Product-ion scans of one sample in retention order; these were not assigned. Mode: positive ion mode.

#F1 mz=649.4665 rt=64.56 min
Ion m/z  height
190.2282  16
339.2281  35
347.3655  17
348.2014  76
349.2409  48
384.3665  22
386.3036  65
388.2673  34
441.4392  78
442.3409  409
443.4386  999
444.3200  522
481.4406  28
537.3705  32
538.5043  29
547.8500  23
592.5068  41
593.5779  232
594.4936  529
619.6827  32
631.7563  31
633.2107  17

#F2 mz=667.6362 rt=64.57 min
Ion m/z  height
283.3423  18
311.2572  999
312.2499  880
327.0789  48
340.2602  17
356.3887  27
357.4088  42
415.4446  14
493.2865  17
521.5897  24
543.5035  16
591.4860  21
605.4015  24
607.5427  20
609.6422  37
610.6471  24
611.5073  52
623.1318  15
631.7476  35
632.8539  33
649.6857  172
650.5009  53

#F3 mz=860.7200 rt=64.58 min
Ion m/z  height
184.1002  546
185.0070  124
396.0300  616
402.6812  395
492.4278  237
506.5223  344
535.8063  265
574.7392  378
577.5502  219
605.4375  436
619.6748  419
677.6375  367
710.8713  178
718.0148  175
734.3556  255
737.6740  568
801.5704  896
802.5291  883
804.8384  241
808.0216  267
825.8724  165
842.7551  999

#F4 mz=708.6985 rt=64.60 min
Ion m/z  height
183.9835  179
299.1738  153
327.1962  165
368.8048  95
453.3512  138
457.0210  233
511.2406  48
563.7222  68
581.5543  527
635.7147  217
653.4537  602
664.3464  70
690.7678  176
691.7751  339
693.6124  999

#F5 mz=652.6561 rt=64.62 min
Ion m/z  height
183.0029  10
225.1689  12
297.3320  41
341.4032  15
553.5670  11
591.4222  15
592.9752  15
593.6287  17
617.6791  20
632.7210  23
634.7076  999
635.5557  90
636.4174  19
644.1284  23

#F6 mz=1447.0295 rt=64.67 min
Ion m/z  height
405.6591  154
574.5488  152
575.6631  338
798.9004  166
827.4949  200
845.4474  229
846.5382  385
853.4425  406
854.4701  195
855.5665  159
856.5914  176
867.6381  167
871.6361  576
872.5520  999
879.5377  377
880.6556  144
898.5426  136
900.6948  193
1319.0850  134
1388.7897  152
1429.3483  222
1447.0176  255

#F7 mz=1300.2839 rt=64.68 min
Ion m/z  height
331.2709  235
346.1148  270
388.4677  155
545.9131  316
662.4492  308
800.8779  795
805.0186  248
824.8862  999
842.3414  404
980.6213  576
1085.8608  258
1146.9335  364
1154.9745  619
1241.0367  655
1241.9288  78
1245.4049  396
1248.1591  147
1283.3110  887
1283.9667  349
1285.0663  691

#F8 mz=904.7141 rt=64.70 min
Ion m/z  height
184.0353  999
186.0199  27
464.4822  62
495.5196  26
520.5924  27
521.6293  24
548.8114  29
590.5913  30
592.7198  107
617.6609  45
622.8920  33
632.8977  29
709.5063  106
710.5117  73
711.6145  51
721.7253  74
844.7296  87
845.7692  334
846.8208  37
868.0548  27
886.8938  65
887.9139  33

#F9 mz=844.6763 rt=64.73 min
Ion m/z  height
184.0051  999
376.6705  116
502.9984  108
562.5816  69
591.1971  51
593.4948  136
604.3593  45
634.0697  45
639.2888  37
659.8342  38
661.5429  44
675.6420  60
718.8550  51
751.3477  52
757.7889  49
785.5558  208
814.8124  80
816.0948  44
826.8330  333
828.8308  99
837.2225  43
842.3604  55

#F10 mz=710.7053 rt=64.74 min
Ion m/z  height
311.3725  306
423.4631  148
424.4550  112
425.5171  136
467.3802  92
564.6682  99
565.6453  191
586.6578  169
594.6278  97
615.6333  85
650.4749  154
651.7513  119
652.6069  224
654.4076  86
669.1150  297
674.8286  131
692.7073  999
693.6204  372
695.3893  94
698.9923  166
701.4475  135
702.1257  126

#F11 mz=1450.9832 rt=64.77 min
Ion m/z  height
95.0857  51
97.1015  28
109.1013  43
121.1013  37
123.1166  26
135.1168  35
176.9923  36
195.0025  35
237.2221  24
256.9588  102
263.2372  18
265.2527  55
274.9692  999
275.9727  40
573.4866  27
574.4901  26
575.5034  222
576.5073  199
601.5192  240
602.5225  198
603.5318  24
604.5392  23

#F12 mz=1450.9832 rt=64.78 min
Ion m/z  height
573.5859  38
574.5848  20
575.5303  300
576.5602  103
601.5668  341
602.5582  127
603.5624  40
604.5931  18
831.6227  44
832.6093  16
847.5295  138
848.6638  70
849.5312  895
850.5129  354
851.4490  12
857.5131  51
858.4946  20
875.5104  999
876.5447  439
877.5432  119
878.5439  56

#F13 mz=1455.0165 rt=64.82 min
Ion m/z  height
576.4486  293
577.5215  517
578.7606  311
601.5653  645
602.5803  654
603.4474  231
604.6136  323
605.5439  241
848.7888  362
850.5536  350
851.4645  517
852.6128  878
853.5505  385
876.5768  507
877.5553  999
878.5066  820
879.6852  363
880.7454  821
996.2474  299
1373.3413  242
1395.7213  217
1455.0181  200

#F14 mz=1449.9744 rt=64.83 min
Ion m/z  height
573.5543  42
575.5415  317
601.5645  343
603.6234  57
831.5894  46
847.5164  129
849.4835  953
850.4391  16
851.5685  11
857.6276  43
873.5735  14
875.4865  999
876.3982  47
877.5201  134

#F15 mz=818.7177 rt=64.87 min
Ion m/z  height
183.9942  999
184.9500  162
186.0739  63
464.3733  12
562.5923  11
632.9684  11
633.7047  128
672.6538  12
677.7936  106
694.7352  15
720.6222  41
759.5422  170
800.7596  235
801.6387  19

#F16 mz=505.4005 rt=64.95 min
Ion m/z  height
253.0566  57
283.0492  138
320.1070  261
326.1810  253
365.0436  213
446.3364  255
448.2809  129
471.1201  217
487.8849  999
489.2924  300

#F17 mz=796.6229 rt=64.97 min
Ion m/z  height
183.9987  350
185.2020  12
189.1114  13
444.0941  16
492.4258  14
530.4136  48
531.5479  14
540.3080  16
616.7823  15
642.5765  14
682.9498  12
693.4305  13
698.5653  18
737.5527  999
738.2441  45
740.0658  15
767.8584  33
778.8890  62
779.4976  15
782.7351  13
794.5192  10

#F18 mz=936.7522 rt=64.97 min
Ion m/z  height
105.0738  52
131.9313  56
184.0730  999
191.1779  49
269.8253  53
282.0750  49
305.9931  57
335.1352  66
473.7815  49
489.2332  63
490.5850  52
514.0309  53
578.3050  169
637.3743  331
752.6875  58
754.0415  49
913.6597  49

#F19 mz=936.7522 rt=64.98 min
Ion m/z  height
402.0214  122
415.1935  98
488.8499  96
553.3372  271
668.4539  95
680.7589  93
684.3861  111
685.3763  91
688.6934  150
709.7010  118
849.4644  93
866.8806  122
876.7834  153
877.8425  207
879.0312  297
892.2545  101
905.6576  102
910.2223  122
914.9863  127
918.1238  999
919.1512  457
921.7123  165

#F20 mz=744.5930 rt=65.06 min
Ion m/z  height
184.0545  191
291.2000  168
294.2958  179
351.2654  189
390.1263  226
488.1974  154
504.3742  355
507.3783  182
550.6008  207
604.7574  149
631.7041  221
645.6260  236
656.8167  300
683.8207  999
684.6644  754
685.5178  816
702.1567  308
723.2290  321
724.2490  166
725.8472  446
726.5365  584
727.7617  226

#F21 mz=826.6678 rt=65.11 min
Ion m/z  height
183.9733  999
184.9761  36
186.0739  14
510.5096  12
558.4309  31
560.4790  16
586.6240  11
619.7734  15
643.7136  20
682.4449  14
766.6223  113
767.7427  779
782.6912  11
809.0643  22
817.2913  37

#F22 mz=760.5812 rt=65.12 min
Ion m/z  height
184.0746  999
299.3503  23
353.0219  20
440.1943  23
491.3305  18
495.2197  33
496.0746  24
504.5161  31
509.4290  20
531.5223  26
547.5552  63
588.8749  32
636.7089  22
658.7236  22
697.8594  19
700.7037  21
725.1121  22
732.5156  27
742.5573  35
743.7706  108
754.0909  51
755.1566  32

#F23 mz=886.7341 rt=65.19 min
Ion m/z  height
183.9476  794
487.1726  159
490.4241  206
522.5425  195
565.4437  208
589.5940  213
592.6002  220
617.3904  260
618.6941  274
681.8444  139
763.7017  203
789.2860  194
826.3553  696
827.7201  683
828.6184  236
830.8043  215
843.8013  186
859.1215  173
865.2418  277
867.8682  434
868.8877  999
871.9847  342

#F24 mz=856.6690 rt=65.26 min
Ion m/z  height
184.0586  999
185.0862  120
186.0563  69
248.9654  57
317.1257  88
500.4650  161
599.5680  172
601.1235  121
715.7339  928
769.4623  123
780.3043  327
793.8252  379
795.6791  52
796.4321  165
797.5754  76
808.8313  51
813.7358  167
821.9835  163
835.4050  91
837.8365  305
838.8175  517
847.2551  392

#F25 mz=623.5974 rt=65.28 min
Ion m/z  height
271.0114  31
285.2172  47
293.2423  32
313.3288  153
336.2449  25
337.3051  38
341.3228  62
353.4101  71
367.3767  70
381.3932  115
471.9102  39
472.6605  31
535.6588  26
561.0118  24
563.4082  25
567.4224  169
579.3733  56
581.3101  31
605.6516  999
606.9366  40
615.0266  54
623.5887  983

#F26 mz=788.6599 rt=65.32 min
Ion m/z  height
184.1025  999
292.3625  48
320.3653  49
395.4008  81
462.1280  54
503.2735  166
504.2565  84
505.1279  63
524.5953  35
690.6321  63
758.6965  75
770.8439  312

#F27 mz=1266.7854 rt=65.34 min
Ion m/z  height
521.5096  436
641.8638  403
673.3992  433
744.6048  364
824.7251  989
845.3844  622
849.7351  412
868.3428  377
882.9182  343
905.8516  351
949.8577  339
1084.2351  598
1106.9845  470
1148.8279  648
1207.3282  999
1208.4282  627
1236.3485  717
1237.3387  346
1238.3804  382
1239.8789  397
1249.2441  395
1250.2000  871

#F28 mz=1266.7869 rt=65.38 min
Ion m/z  height
475.8592  359
505.6643  189
521.3417  172
530.5116  240
585.2910  186
652.3661  251
709.5372  194
767.5985  224
798.6862  254
803.9410  160
837.8002  380
864.7217  206
931.7427  216
1072.6552  274
1105.9783  236
1126.8378  424
1193.9799  229
1205.7350  162
1210.6075  542
1222.3601  247
1248.3695  370
1249.1390  999

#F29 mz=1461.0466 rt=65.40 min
Ion m/z  height
599.8589  423
601.6958  321
822.7053  281
853.6659  341
854.7457  953
858.5454  450
859.5919  555
861.7332  403
862.6642  340
867.7485  999
868.5496  640
873.1473  561
873.8517  324
885.8118  539
938.8115  297
1120.0643  320
1142.5120  754
1361.0983  289
1367.9210  386
1386.3969  320
1424.3392  331
1443.6562  704

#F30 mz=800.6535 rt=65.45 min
Ion m/z  height
166.0823  12
184.0861  999
304.0989  23
480.4380  13
505.5068  17
508.6660  86
510.6182  21
532.4574  36
560.4930  43
596.7896  19
617.7202  16
631.7963  34
659.5830  22
712.7849  15
725.9893  11
728.5885  44
741.7100  552
757.7948  22
772.0585  19
783.0945  150
783.8984  24
791.2708  100

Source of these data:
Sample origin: Homo sapiens
Acquired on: LTQ Orbitrap Velos
Sample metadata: material: cultured lung cells, lipid extract; time: 7 h; extract: MPLEx chloroform/methanol, organic phase (lipids); treatment: mock infection; strain: Calu-3; method: lipidomics LC-MS/MS, positive mode, C18 column, LTQ Orbitrap Velos
Project: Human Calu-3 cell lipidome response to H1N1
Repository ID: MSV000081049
